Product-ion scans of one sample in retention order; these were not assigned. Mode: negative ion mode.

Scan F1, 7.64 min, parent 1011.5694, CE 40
78.9577 78
96.9681 10
152.9945 100
219.1942 24
242.0851 3
253.2168 31
267.2324 30
342.2033 4
539.4255 4
546.2822 12
560.2997 15
854.2950 4
1011.5720 33

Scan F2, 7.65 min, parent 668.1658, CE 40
78.9578 18
112.9842 42
152.9943 6
196.0374 19
199.1694 100
307.1449 6
333.2692 5
396.2157 44
442.8940 6
464.2022 52
600.6644 6
653.2018 6

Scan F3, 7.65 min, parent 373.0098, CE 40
146.9604 28
174.9548 38
177.1594 9
218.1917 100
225.0069 11
228.9880 22
248.9952 21
268.9988 13
304.9141 28
312.9888 15
351.0933 11
352.9963 21
357.0127 31

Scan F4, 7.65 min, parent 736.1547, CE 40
78.9578 38
112.9845 68
134.9095 14
196.0375 29
199.1698 100
328.9883 17
396.2155 25
439.0191 17
464.2035 52
701.2928 16

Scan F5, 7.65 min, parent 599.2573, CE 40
76.9206 11
78.9575 29
110.9844 13
112.9842 21
130.1039 11
138.0456 11
146.9379 11
152.9948 13
167.0105 18
196.0377 18
199.1699 100
217.7628 10
219.0392 68
219.0639 34
295.2630 81
396.2156 46
463.2815 36
464.2020 23
531.2692 25

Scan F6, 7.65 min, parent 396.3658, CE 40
78.9578 12
140.0106 4
196.0372 8
199.1699 100
200.1730 4

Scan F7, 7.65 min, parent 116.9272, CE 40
99.9245 18
100.9246 3
116.9276 100

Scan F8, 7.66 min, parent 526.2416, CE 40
78.9578 100
96.9685 5
114.1034 4
152.9948 9
196.0364 8
222.9703 5
261.0754 5
480.1679 9
526.2391 30

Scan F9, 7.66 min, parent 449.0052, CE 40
78.9575 30
92.0083 22
152.9948 26
154.0363 19
218.7698 100
259.8650 25
281.0041 25
281.2130 50
281.2488 61
314.8040 21
408.9944 24
428.9876 29

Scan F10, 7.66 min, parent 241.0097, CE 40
59.0127 10
104.9525 100
110.9742 60
116.9945 10
154.9916 37
157.0066 9
192.9901 12
200.9970 11
220.9839 36
221.0049 16
241.0134 17

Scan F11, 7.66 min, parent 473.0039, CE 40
58.0126 51
111.1334 46
200.8811 100
224.7992 89
224.8210 89
227.2021 100
272.1016 51
432.9863 67
452.9964 69

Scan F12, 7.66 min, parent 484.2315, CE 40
78.9580 100
96.9683 7
484.2313 49

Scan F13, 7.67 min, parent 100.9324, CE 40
57.0332 1
85.9997 4
99.1237 1
100.9322 100

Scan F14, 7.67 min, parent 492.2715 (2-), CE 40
71.4512 11
78.9578 42
81.1611 11
124.8573 14
149.0876 10
152.9946 79
159.3311 10
218.5476 45
218.5753 54
225.1854 55
226.1871 48
227.2014 100
267.2331 95
288.3815 12
295.2277 26
295.2627 16
303.4395 14
424.2374 55
430.1657 11
492.2760 73
578.8754 10
717.3298 13

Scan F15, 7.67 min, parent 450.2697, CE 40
78.9577 18
96.9587 39
100.0392 26
217.8577 100
236.9991 8
253.2165 45
283.2293 15
283.2641 33
284.2228 20
331.9219 8
381.0466 8

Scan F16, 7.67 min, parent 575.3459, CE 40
78.9578 38
115.9195 15
130.9435 11
139.8647 5
152.9952 16
154.9950 5
155.0105 6
186.9383 26
219.9569 35
253.2170 100
486.8592 8
575.3442 44

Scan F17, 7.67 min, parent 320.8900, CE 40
50.0457 9
78.9575 11
79.9562 11
116.9273 100
138.8898 13
174.9543 15
184.9166 15
188.1373 9
216.9884 19
240.9894 12
252.9883 18
254.9869 15
292.0255 10
300.9909 31

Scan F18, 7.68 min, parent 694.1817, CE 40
71.0872 3
78.9575 5
112.9844 29
196.0359 4
214.0471 3
225.1598 3
225.1853 100
226.1885 4
422.2301 28
423.9181 3
490.2176 39

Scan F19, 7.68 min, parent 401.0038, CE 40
61.9872 42
93.0400 29
112.9844 100
160.8045 33
208.8539 28
216.9886 46
218.9422 31
218.9945 66
224.8125 60
228.9897 37
256.9865 33
340.9857 56
360.9921 37
380.9890 44

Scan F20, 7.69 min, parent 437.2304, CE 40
78.9575 16
110.9837 7
164.9265 6
167.0109 8
171.1010 4
174.9559 7
183.7819 3
185.0215 7
218.1652 6
218.1912 25
226.1894 4
241.0891 3
251.2014 9
267.2333 4
268.2373 4
269.2119 100
269.2396 7
272.9957 6
293.0014 3
396.9928 5
416.9848 3
437.2292 38

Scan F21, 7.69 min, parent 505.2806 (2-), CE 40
78.9577 58
89.1902 11
152.9942 61
164.9262 48
174.9551 23
196.0366 14
204.0419 11
221.2422 19
221.2684 36
233.9807 12
234.7053 13
253.2168 100
267.2318 96
268.2377 16
269.2107 57
301.0981 13
340.9851 19
425.0034 15
437.2327 34
464.9928 15
485.0015 22
505.2785 51

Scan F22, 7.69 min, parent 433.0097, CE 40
60.0281 36
76.0811 37
86.8803 34
88.0349 39
284.9745 100
288.9934 44
372.9965 44
412.9861 52

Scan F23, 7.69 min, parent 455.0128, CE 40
78.9578 24
110.9845 11
112.9843 18
128.0097 10
152.9949 16
187.1017 10
227.2014 26
285.2438 24
286.2457 100
290.9859 21
326.9889 14
414.9982 13
434.9937 12

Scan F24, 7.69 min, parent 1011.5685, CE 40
78.9578 74
96.9686 6
115.9199 5
152.9947 100
171.0053 4
224.8009 5
224.8236 6
224.8560 4
253.2173 32
267.2325 33
479.2721 4
546.2866 17
560.3032 12
663.8085 4
748.6735 5
1011.5699 39

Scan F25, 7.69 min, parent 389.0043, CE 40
90.9173 11
116.9273 19
208.9758 40
220.1743 65
252.2552 13
266.9647 19
282.9952 50
299.0258 100
323.0404 11
348.9909 22
368.9819 11

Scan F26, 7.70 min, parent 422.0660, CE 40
78.9578 3
214.0477 2
225.1858 100
226.1887 2

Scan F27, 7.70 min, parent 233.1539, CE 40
63.9613 10
99.9244 5
116.9946 10
136.9318 22
164.9264 37
166.9924 8
192.9912 6
204.9888 9
212.9967 10
233.1542 100

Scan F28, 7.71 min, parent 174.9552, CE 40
118.9650 35
146.9602 100
160.9757 5
174.9550 15

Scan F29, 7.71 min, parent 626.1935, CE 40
78.9577 6
112.9843 11
196.0371 3
214.0471 2
218.0655 2
218.0926 5
225.1854 100
226.1883 4
422.2310 48
423.2361 2
490.2180 20

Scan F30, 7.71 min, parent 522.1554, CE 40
78.9577 100
96.9680 7
99.9243 11
112.9848 12
114.9475 10
115.9189 11
141.9589 14
150.9794 4
152.9946 72
178.8833 14
179.8909 23
180.8982 8
196.8938 27
205.9068 4
205.9296 6
225.1855 40
235.9163 7
462.1109 8
478.1674 5
486.1365 13
504.1470 10
522.1552 82

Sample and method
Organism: Edwardsiella tarda
Acquired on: Agilent 6470A
This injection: medium: M9 minimal medium; strain: ATCC 15947; material: Bacterial cells; treatment: control (no arginine); time: 5 h; chromatography: Normal phase; Agilent ZORBAX Eclipse Plus C18 (100 x 2.1 mm, 3.5 µm)
Dataset: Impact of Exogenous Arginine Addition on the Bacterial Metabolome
